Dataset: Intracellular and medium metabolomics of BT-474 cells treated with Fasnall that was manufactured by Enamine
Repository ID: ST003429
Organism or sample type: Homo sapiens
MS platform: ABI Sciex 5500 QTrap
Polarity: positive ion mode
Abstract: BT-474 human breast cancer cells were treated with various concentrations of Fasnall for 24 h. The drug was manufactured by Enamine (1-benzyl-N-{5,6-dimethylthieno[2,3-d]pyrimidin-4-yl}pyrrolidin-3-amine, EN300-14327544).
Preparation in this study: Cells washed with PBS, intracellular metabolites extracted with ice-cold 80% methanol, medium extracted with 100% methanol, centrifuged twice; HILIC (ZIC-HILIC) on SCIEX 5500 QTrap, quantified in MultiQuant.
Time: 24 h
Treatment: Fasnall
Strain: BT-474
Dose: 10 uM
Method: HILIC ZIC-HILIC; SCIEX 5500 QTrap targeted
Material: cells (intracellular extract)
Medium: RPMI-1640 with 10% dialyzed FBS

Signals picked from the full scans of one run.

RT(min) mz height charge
4.37 456.800 5.2e2 -
4.40 69.070 7.5e6 -
4.42 86.096 8.0e6 -
5.95 122.027 1.7e5 -
6.30 90.055 7.9e6 -
6.71 90.055 1.2e6 -
6.81 122.027 8.9e4 -
6.90 76.039 3.0e6 -
9.94 60.080 3.1e6 -
12.16 60.080 1.5e4 -
